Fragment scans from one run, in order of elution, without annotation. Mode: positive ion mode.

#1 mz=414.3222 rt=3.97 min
123.0900  80%, 152.1149  99%
152.9035  76%, 181.0488  54%
218.9392  26%, 281.1045  23%
287.0940  23%, 292.9088  85%
301.0991  69%, 314.2903  72%
315.8490  51%, 321.1248  90%
352.9271  84%, 357.8971  98%
365.1315  61%, 367.1906  100%
367.9030  21%, 390.2084  80%
393.1113  46%, 396.0780  68%
410.2014  87%, 412.7377  74%

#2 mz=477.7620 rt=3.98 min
87.0415  12%, 89.0576  94%
89.0772  14%, 115.0795  13%
117.0896  16%, 133.0857  100%
138.0638  12%, 149.0573  12%
166.0882  13%, 168.1057  18%
175.0900  12%, 175.1279  17%
177.1125  36%, 207.0540  21%
221.1324  16%, 232.1306  14%
233.0569  14%, 266.0361  12%
283.1732  33%, 312.1913  12%
339.9870  15%, 349.1834  26%
393.2156  12%, 428.7575  13%
475.7364  18%, 476.2525  15%

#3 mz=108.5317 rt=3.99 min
86.0036  25%, 88.0185  9%
98.5118  100%, 99.3645  8%

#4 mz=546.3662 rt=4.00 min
87.0418  43%, 89.0586  44%
133.0833  100%, 146.0665  38%
159.0955  42%, 175.1311  39%
177.1111  63%, 195.1161  35%
207.0567  67%, 227.1628  34%
233.0749  76%, 235.1604  36%
236.7915  43%, 253.1662  31%
282.0603  47%, 305.1544  33%
316.3417  41%, 333.3570  32%
338.8150  47%, 340.1200  50%
347.1358  33%, 359.0696  55%
393.4363  37%, 415.1283  31%
433.8118  36%, 439.3492  33%
439.9996  35%, 440.9960  41%
441.1097  34%, 446.7818  33%
461.4556  35%, 495.3117  48%
511.0607  47%, 511.7807  62%
526.5056  32%, 531.1834  33%

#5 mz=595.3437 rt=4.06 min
89.0610  56%, 112.0391  58%
133.0864  89%, 145.0790  42%
166.9253  41%, 167.0728  45%
177.0557  41%, 177.1199  100%
200.9924  50%, 205.0915  60%
206.0489  61%, 211.0598  48%
222.1422  45%, 236.0867  46%
249.0852  40%, 249.1177  50%
259.0635  49%, 281.0878  39%
325.1274  39%, 331.1618  43%
372.0900  44%, 375.2017  52%
379.2061  39%, 408.8061  43%
424.7385  57%, 442.1541  40%
464.0780  42%, 473.0801  41%
473.3658  47%, 501.7776  44%
503.3380  38%, 504.7060  66%
505.2756  58%, 526.7949  48%
566.9193  42%, 593.3720  55%

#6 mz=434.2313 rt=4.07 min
103.0728  80%, 147.1014  42%
177.1165  79%, 227.1269  56%
233.0611  48%, 235.9496  85%
236.9925  53%, 278.1073  86%
283.1693  70%, 284.2155  49%
292.1961  48%, 309.1984  80%
310.1833  71%, 333.1971  100%
345.0825  32%, 345.2159  62%
355.1019  38%, 357.2071  78%
368.8672  51%, 383.0789  26%
383.2577  46%, 389.1859  54%
391.9210  90%, 398.9138  75%
402.1318  90%, 414.2253  38%
414.8943  83%, 417.2155  60%
417.2726  44%, 432.1649  57%
432.3118  41%

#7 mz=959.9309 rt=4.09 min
107.0485  74%, 153.0585  67%
190.1044  85%, 221.1257  55%
235.0892  50%, 248.1606  54%
289.0950  51%, 313.1114  65%
331.1173  62%, 339.2740  49%
416.1157  65%, 442.1248  57%
449.6505  54%, 457.3910  70%
509.1440  66%, 523.1072  48%
560.1796  48%, 563.5073  65%
565.1445  67%, 588.1157  48%
597.3802  70%, 601.1743  60%
606.3220  95%, 607.2996  74%
617.7626  54%, 643.9316  50%
734.8932  51%, 770.9518  82%
818.3013  48%, 820.2452  60%
851.3202  72%, 909.3572  57%
928.2952  47%, 933.2721  64%
949.7995  100%, 957.8624  76%

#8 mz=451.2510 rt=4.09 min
89.0593  26%, 95.0409  23%
103.0792  39%, 133.0849  42%
139.0502  29%, 152.0631  32%
161.1144  28%, 177.1110  23%
181.0438  24%, 184.0736  24%
190.0933  17%, 192.0591  22%
205.0925  26%, 207.0550  25%
249.1235  29%, 251.1300  17%
277.2197  25%, 280.1758  22%
283.1740  17%, 309.1674  29%
313.0354  30%, 323.2104  19%
328.6660  30%, 333.1776  31%
335.2135  24%, 349.2061  20%
365.8918  25%, 378.1948  17%
386.8891  19%, 391.2555  20%
400.2111  22%, 403.2084  37%
432.1755  22%, 433.0500  17%
449.2458  100%

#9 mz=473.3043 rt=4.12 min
89.0558  36%, 103.0740  21%
117.0884  100%, 133.0856  37%
144.0775  29%, 147.1009  40%
174.0888  28%, 175.1613  25%
177.1124  36%, 221.1404  26%
227.8984  27%, 233.0806  19%
261.1073  33%, 267.1880  20%
286.1436  16%, 288.1875  28%
290.2342  25%, 296.8375  27%
349.1735  30%, 352.1907  28%
385.1254  20%, 385.2546  24%
387.1133  24%, 388.0804  18%
392.1343  20%, 415.2530  22%
419.1671  21%, 421.7362  22%
435.3227  18%, 446.8544  20%
451.4634  24%, 462.0083  17%
466.2512  25%, 467.2176  18%
471.1919  39%, 471.3136  17%

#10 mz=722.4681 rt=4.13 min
97.0656  98%, 103.0749  62%
117.0897  76%, 125.0554  60%
137.0580  63%, 210.0948  61%
271.0992  49%, 276.1540  55%
278.0457  51%, 306.1456  76%
374.8434  53%, 379.1711  61%
411.1220  47%, 414.2441  51%
416.1486  51%, 423.1039  47%
427.5239  52%, 497.1976  72%
505.8804  100%, 506.1468  67%
509.2299  60%, 516.2187  65%
523.3205  59%, 551.3096  75%
555.7433  50%, 562.2439  72%
595.2005  63%, 605.3408  70%
622.6869  83%, 635.1033  77%
652.1155  61%, 676.8099  81%
705.3966  89%, 707.6472  94%
711.1224  85%, 720.5035  72%

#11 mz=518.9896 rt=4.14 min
89.0611  44%, 101.0576  43%
113.0623  32%, 133.0856  100%
143.1032  37%, 147.0974  52%
166.0862  38%, 175.0308  33%
217.1431  50%, 238.1479  48%
256.0968  44%, 256.2037  35%
269.1313  47%, 272.1517  42%
309.1840  33%, 322.9316  35%
325.8233  33%, 355.2324  45%
375.2245  59%, 376.0279  42%
386.0867  52%, 394.2377  43%
433.9387  32%, 442.9925  47%
458.8432  41%, 482.7417  42%
493.2689  43%, 495.8459  44%
496.1603  51%, 498.4861  65%
503.3304  32%, 507.5128  35%
516.7972  44%, 517.2242  51%
517.2684  77%, 517.3043  61%

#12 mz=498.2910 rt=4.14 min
87.0429  41%, 103.0720  100%
105.0742  35%, 117.0906  32%
133.0838  76%, 134.0898  34%
147.0972  60%, 148.0749  39%
163.0246  50%, 163.0566  32%
166.0901  55%, 175.0894  74%
196.0816  44%, 210.1144  53%
217.1258  60%, 231.1612  32%
247.9398  33%, 248.9915  36%
256.9692  39%, 257.8039  44%
261.1056  50%, 271.0993  51%
274.0701  35%, 297.1731  57%
336.0203  32%, 344.0504  45%
344.8050  51%, 355.1744  36%
363.4398  39%, 396.1078  42%
405.8667  39%, 417.8454  49%
443.6931  33%, 451.9725  44%
495.2822  48%

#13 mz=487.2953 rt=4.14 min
133.0846  41%, 145.0678  30%
147.0974  34%, 161.1369  30%
166.0866  27%, 168.1051  27%
176.1009  25%, 192.0611  25%
193.0629  25%, 199.0919  26%
199.1197  29%, 221.1385  28%
221.1552  27%, 225.0703  29%
238.0799  24%, 239.0984  27%
277.0928  26%, 277.9555  32%
301.1695  30%, 321.1213  26%
325.9078  22%, 354.6937  23%
354.7343  26%, 371.2366  24%
421.1662  40%, 437.2653  25%
441.1614  23%, 447.7357  28%
453.7323  27%, 454.2792  27%
460.1363  28%, 475.9077  29%
476.9321  34%, 485.2776  100%
485.6502  31%, 485.7810  94%

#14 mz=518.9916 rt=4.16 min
117.0886  22%, 147.0990  24%
184.0598  19%, 196.0843  28%
199.0938  17%, 207.0998  19%
209.1626  24%, 224.1254  20%
232.1236  24%, 233.0721  18%
239.1442  16%, 267.1366  18%
268.1658  22%, 299.9369  23%
303.1006  16%, 312.1821  25%
320.7133  26%, 321.9420  21%
329.9800  21%, 368.3691  16%
381.9184  21%, 395.4866  20%
397.2568  26%, 399.2404  21%
432.4813  15%, 451.4927  24%
464.8585  21%, 473.2636  15%
484.8864  21%, 498.4958  58%
502.8202  24%, 507.4999  100%
516.7887  21%, 517.3309  27%
517.4701  23%, 518.9985  16%

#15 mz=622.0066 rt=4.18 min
87.0458  59%, 89.0602  100%
90.0596  41%, 107.0613  40%
135.1171  42%, 155.1012  46%
173.0560  44%, 177.1130  55%
184.0694  53%, 190.0592  53%
193.0857  38%, 233.0703  36%
251.0854  97%, 254.1383  41%
270.9188  44%, 280.0038  52%
289.9408  73%, 305.8249  35%
309.0890  50%, 331.9422  59%
333.9473  56%, 338.1248  45%
352.9427  52%, 359.8792  38%
363.1570  39%, 371.1766  43%
390.0156  41%, 418.0633  39%
446.2245  39%, 481.9276  41%
559.0216  46%, 572.7763  52%
599.8082  49%, 616.6961  59%
619.4456  74%, 620.3770  36%

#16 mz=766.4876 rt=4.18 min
103.0720  87%, 117.0881  100%
133.0867  66%, 147.1033  61%
161.1163  63%, 166.1003  90%
177.1180  53%, 201.1280  57%
220.1265  53%, 267.1857  53%
331.2126  51%, 349.1800  73%
410.0909  75%, 415.1916  64%
421.1155  56%, 460.8032  55%
498.0561  64%, 550.7149  51%
570.6797  50%, 572.8033  50%
590.4627  53%, 601.2499  60%
617.1636  61%, 618.8267  53%
641.7227  47%, 653.3517  58%
655.3346  53%, 677.2112  61%
688.3644  52%, 692.3925  55%
735.9307  59%, 740.2507  50%
744.4809  83%, 750.3627  49%
754.9241  52%, 764.7621  61%

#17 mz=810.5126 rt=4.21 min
89.0601  66%, 103.0714  75%
104.0761  47%, 121.1031  69%
131.1034  63%, 132.1016  54%
147.1015  81%, 157.1031  45%
205.1465  45%, 235.0994  63%
235.1867  69%, 241.0899  57%
253.1715  74%, 289.0471  48%
336.0692  47%, 345.1309  45%
355.2009  48%, 399.2551  50%
417.1510  54%, 432.1023  55%
486.3761  57%, 521.2457  64%
557.2527  65%, 571.3290  46%
573.2889  47%, 575.3442  50%
581.4980  51%, 614.1939  69%
633.2083  58%, 638.9558  100%
639.1786  54%, 656.3728  44%
660.3600  55%, 697.6733  52%
708.1245  46%, 720.8827  60%

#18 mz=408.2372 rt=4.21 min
87.0414  18%, 103.0744  34%
117.0867  14%, 133.0857  24%
147.0989  21%, 148.1020  39%
161.1315  23%, 177.1118  25%
181.0572  14%, 191.1302  18%
231.1397  19%, 236.1290  15%
242.0168  20%, 255.1254  30%
263.0605  30%, 265.2036  28%
283.1692  18%, 295.9977  24%
303.8871  24%, 308.1124  25%
314.8477  20%, 321.8650  29%
348.2281  21%, 351.1775  18%
352.7125  25%, 353.1458  17%
362.2395  14%, 365.1205  24%
368.8681  23%, 370.8817  14%
372.8817  15%, 374.1119  24%
388.8925  100%, 391.1848  21%
399.3842  21%, 406.2257  20%

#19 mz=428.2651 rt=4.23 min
83.0500  16%, 89.0587  24%
103.0741  91%, 118.1066  16%
129.0912  20%, 133.0850  44%
147.0996  100%, 151.1102  23%
175.0958  23%, 175.1163  25%
177.1110  39%, 187.1006  25%
195.1061  17%, 199.0968  18%
214.0798  18%, 217.1150  35%
233.1556  15%, 242.1689  28%
267.1135  19%, 279.1833  22%
283.1712  26%, 297.1855  35%
298.2009  18%, 316.8305  31%
320.8896  18%, 341.1849  17%
381.8863  18%, 389.9698  18%
393.3547  21%, 411.1848  34%
423.1247  14%, 426.2534  87%
426.7600  24%

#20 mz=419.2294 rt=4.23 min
89.0568  74%, 90.9754  60%
111.0790  44%, 143.1115  33%
165.1044  64%, 171.0769  42%
208.1291  80%, 212.2015  54%
239.1443  100%, 242.9013  51%
247.8648  53%, 248.9343  40%
266.9328  42%, 291.1076  51%
300.9279  41%, 308.1736  41%
330.1711  54%, 335.2227  59%
336.2177  43%, 352.3774  46%
353.7878  60%, 356.2576  63%
361.0610  49%, 368.1217  51%
371.1155  66%, 374.8685  49%
375.1870  39%, 381.1329  36%
388.3411  73%, 392.2597  60%
393.0313  56%, 402.2696  56%
406.8674  39%, 416.7533  46%
417.2202  77%, 417.2606  81%

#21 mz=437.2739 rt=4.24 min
103.0754  100%, 104.0799  20%
107.0762  21%, 117.0916  24%
133.0271  16%, 133.0801  17%
135.0853  13%, 143.1046  14%
147.1026  47%, 158.0891  18%
173.1195  27%, 191.1288  26%
193.1121  22%, 202.1195  20%
218.1358  20%, 221.1487  14%
223.0617  18%, 245.2370  14%
249.1787  13%, 263.1887  16%
279.1851  23%, 280.9241  14%
291.1884  14%, 319.1398  15%
363.0737  18%, 399.2615  21%
403.1096  14%, 407.2674  17%
417.2604  22%, 421.2461  16%
427.2118  16%, 429.1294  16%
433.2264  21%, 435.1591  16%
435.2199  15%, 435.2696  52%

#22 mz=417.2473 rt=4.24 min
101.0206  43%, 103.0807  100%
117.0870  50%, 133.0842  32%
147.1150  48%, 176.8869  30%
177.0559  58%, 177.1087  51%
190.0586  43%, 193.0987  46%
205.1467  36%, 228.1243  42%
239.1355  46%, 240.1141  57%
252.0750  33%, 270.1567  41%
274.1329  45%, 301.1575  58%
306.9518  50%, 330.1111  32%
338.9025  58%, 349.2081  41%
359.2250  34%, 368.1389  33%
397.8929  58%, 399.2180  44%
407.2451  56%, 409.8706  41%

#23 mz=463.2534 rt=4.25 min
89.0574  40%, 102.0669  23%
103.0747  100%, 117.0914  95%
147.1073  47%, 161.1173  42%
176.9955  20%, 180.1050  25%
192.1272  21%, 196.1173  20%
207.0528  24%, 208.1193  25%
217.1241  36%, 224.1348  27%
231.1372  25%, 232.9265  20%
246.1433  37%, 254.1745  25%
291.9713  21%, 315.1764  25%
332.2211  21%, 351.8660  21%
363.1395  22%, 418.8892  20%
460.2589  43%, 460.7630  46%
460.7852  58%, 461.2553  53%

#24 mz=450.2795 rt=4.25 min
89.0574  49%, 103.0768  100%
117.0879  44%, 119.0811  17%
121.0845  18%, 122.0872  14%
131.1050  14%, 133.0845  82%
147.1015  54%, 165.1017  21%
177.1187  37%, 178.1116  14%
195.1162  40%, 199.0992  26%
221.1324  21%, 239.1420  22%
253.1644  44%, 273.1820  18%
281.0953  16%, 291.1558  22%
323.0788  21%, 334.1656  14%
350.1727  14%, 360.3772  21%
364.1748  14%, 371.2157  16%
385.2497  15%, 401.1280  18%
419.2324  25%, 429.2415  14%
431.2779  16%, 442.0533  14%
443.8832  17%, 447.2734  15%
448.2570  59%, 448.7621  24%

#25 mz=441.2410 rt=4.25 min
102.1023  28%, 103.0739  28%
117.0884  39%, 133.0833  43%
147.0997  38%, 161.1178  22%
191.1253  43%, 196.0848  21%
196.1220  37%, 198.0812  20%
217.0479  27%, 223.1605  24%
247.0747  25%, 272.8400  27%
275.9314  29%, 294.9696  19%
305.0682  29%, 309.1920  23%
332.0879  24%, 333.9620  21%
341.0462  31%, 351.2262  19%
366.2455  26%, 380.8833  23%
390.2343  28%, 402.9024  40%
406.8551  25%, 408.0080  23%
410.3252  21%, 411.9568  46%
428.8497  31%, 438.7476  100%
439.2367  29%, 439.3118  21%

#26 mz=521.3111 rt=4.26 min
110.0701  49%, 131.0720  29%
165.0962  54%, 179.1072  33%
201.0463  30%, 203.1326  38%
283.1871  29%, 291.9005  36%
296.2235  38%, 306.1175  44%
340.8892  35%, 349.8553  30%
350.1213  30%, 374.3853  31%
388.3398  33%, 389.1235  34%
392.8414  29%, 395.4766  34%
403.2138  32%, 409.1800  42%
419.4469  27%, 431.2755  28%
431.9247  41%, 462.9374  28%
481.9383  36%, 485.2867  45%
485.7797  39%, 498.4893  95%
501.1149  42%, 507.5023  78%
507.9933  39%, 510.4236  28%
518.3263  35%, 518.3627  33%
519.2855  100%, 519.3190  82%

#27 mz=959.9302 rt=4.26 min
125.0594  66%, 158.0949  59%
191.0740  55%, 209.0743  60%
220.0719  58%, 229.0710  52%
235.0886  52%, 274.0880  58%
360.1556  51%, 388.0720  50%
398.1359  61%, 421.6837  62%
430.1428  57%, 457.1265  53%
488.1761  52%, 565.9872  53%
566.2337  55%, 585.6925  60%
708.1524  69%, 716.5505  77%
725.9834  82%, 733.7642  56%
747.4016  78%, 753.2313  96%
764.1940  64%, 774.9041  51%
782.2621  59%, 823.4418  54%
838.4963  55%, 849.8244  100%
865.8929  73%, 895.2748  55%
923.0157  55%, 954.5853  75%
957.2988  66%, 957.9835  60%

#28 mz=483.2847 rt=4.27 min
103.0743  100%, 117.0906  41%
133.0851  65%, 137.0585  17%
146.0919  10%, 147.1002  39%
173.0975  9%, 177.1092  17%
217.0743  10%, 221.0659  10%
226.0989  9%, 269.8618  11%
275.1600  11%, 281.8848  9%
282.1905  9%, 297.1799  16%
310.9175  10%, 347.1754  9%
352.0558  10%, 355.2328  9%
363.1959  9%, 449.8408  10%
481.2419  13%, 481.2819  10%
481.7565  14%, 483.2789  26%

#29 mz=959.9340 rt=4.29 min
179.0721  67%, 205.0842  66%
317.1198  57%, 329.2154  55%
346.1355  66%, 355.1198  73%
385.2029  55%, 413.1186  58%
420.0708  50%, 433.1505  48%
450.3920  63%, 451.0906  48%
461.2530  49%, 484.2762  52%
507.1198  50%, 550.2032  54%
561.0846  73%, 690.2170  65%
707.7521  91%, 726.1999  63%
729.6654  88%, 736.7723  97%
740.2574  61%, 755.0998  64%
764.1860  100%, 791.1838  63%
828.2669  70%, 830.1337  58%
854.4155  58%, 864.2325  64%
865.3087  62%, 921.2936  54%
956.6462  64%, 957.8468  55%
957.9988  50%, 958.3175  58%

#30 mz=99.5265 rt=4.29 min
79.0162  47%, 79.1425  11%
81.5226  37%, 88.0222  100%
90.5246  25%, 97.3128  4%

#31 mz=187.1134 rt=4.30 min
163.1155  38%, 170.9592  74%
187.1171  100%

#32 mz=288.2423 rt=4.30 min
81.0794  12%, 93.0801  4%
113.0554  14%, 133.1026  11%
175.0132  12%, 177.1671  13%
189.0557  12%, 199.1887  15%
208.1122  20%, 210.2655  19%
210.8843  13%, 223.2223  17%
230.1231  14%, 231.0148  13%
232.9397  12%, 234.2177  12%
235.2013  10%, 251.9311  8%
252.2312  100%, 253.2327  24%
255.1070  10%, 270.2453  15%
277.1533  14%, 283.9110  5%

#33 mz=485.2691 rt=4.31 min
89.0547  87%, 99.0817  58%
103.0744  99%, 103.0923  46%
105.0801  49%, 127.0742  36%
133.0906  49%, 147.1012  43%
175.1119  53%, 177.1160  98%
195.1109  47%, 218.1010  45%
221.0991  36%, 227.1154  46%
235.1475  42%, 248.0771  33%
262.1352  51%, 265.8862  35%
266.0273  50%, 271.1146  60%
289.1645  36%, 292.1106  41%
297.1995  48%, 303.1696  34%
305.0743  31%, 309.9352  62%
349.1844  50%, 349.2364  35%
389.2706  53%, 402.2776  47%
428.8365  55%, 449.2591  48%
479.3359  63%, 482.7932  48%
483.2632  100%, 483.3811  34%

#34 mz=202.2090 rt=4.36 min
138.1241  23%, 177.0471  12%
184.9407  22%, 185.1249  20%
185.9294  17%, 191.1106  9%
202.2130  100%

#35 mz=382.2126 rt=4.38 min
87.0451  59%, 89.0575  64%
117.0916  100%, 133.0944  53%
135.0021  57%, 231.1277  39%
232.1126  58%, 245.1391  36%
253.1627  71%, 263.1965  55%
272.1523  33%, 289.0944  47%
291.1068  41%, 305.1230  36%
327.0359  69%, 329.2113  45%
333.8826  58%, 359.2143  28%
364.0949  39%, 365.9264  37%
366.1976  45%, 369.0875  25%
380.1976  69%

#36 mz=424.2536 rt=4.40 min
89.0628  6%, 103.0742  100%
117.0892  29%, 118.0948  10%
131.1035  7%, 133.0850  26%
134.0907  8%, 147.1007  39%
158.0909  11%, 161.1159  21%
177.1113  25%, 178.1147  9%
180.1006  7%, 191.1266  19%
202.1183  12%, 205.1447  8%
209.1229  15%, 213.1331  9%
221.1358  6%, 228.1029  7%
235.1519  11%, 247.0863  13%
265.1645  6%, 271.1640  7%
298.1866  7%, 306.2067  13%
311.2047  8%, 329.1851  7%
373.2248  9%, 421.2440  7%
422.1906  7%

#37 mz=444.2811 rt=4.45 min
89.0615  24%, 98.0538  14%
103.0735  90%, 117.0891  100%
129.0926  23%, 133.0875  54%
147.1009  69%, 148.1023  15%
158.0876  18%, 161.1162  32%
164.1032  19%, 169.1139  20%
173.1026  19%, 177.1093  52%
180.1097  16%, 181.0818  15%
187.1374  16%, 191.1263  61%
195.1047  15%, 199.0928  16%
200.1308  15%, 221.1354  19%
235.1549  44%, 239.1364  17%
271.1455  20%, 290.1757  30%
311.1175  26%, 316.1840  15%
323.2095  37%, 327.2070  15%
423.7229  16%, 425.3788  16%

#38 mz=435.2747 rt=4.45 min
89.0622  15%, 99.0803  12%
100.0367  13%, 103.0739  100%
107.0730  19%, 117.0894  83%
133.0871  36%, 147.1003  46%
150.0549  13%, 158.0914  20%
175.0940  16%, 177.1110  21%
191.1283  26%, 192.1370  16%
205.1430  16%, 206.1350  15%
210.1387  19%, 235.1509  19%
239.1633  17%, 245.1417  14%
257.0538  17%, 261.1750  18%
283.0904  14%, 291.1603  16%
301.8947  16%, 306.2274  18%
333.1667  13%, 345.1841  14%
363.0824  16%, 393.2102  13%
396.9947  17%, 417.1129  13%
417.2401  13%, 433.2591  87%
433.7519  32%, 435.2728  52%

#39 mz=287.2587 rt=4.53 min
226.2153  100%, 227.2173  15%
228.2226  3%, 231.9266  2%
233.9057  2%, 255.9366  2%
270.2444  9%, 283.0786  2%

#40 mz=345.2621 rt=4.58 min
226.2160  100%, 227.2184  30%
228.2220  3%, 343.2081  6%

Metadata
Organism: Homo sapiens
Mass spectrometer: maXis
Sample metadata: clinical group: healthy; extract: ethanol-water 1:1; material: facial skin swab; method: C18 reverse phase, ESI positive, maXis
Study: Shiseido skin samples
Repository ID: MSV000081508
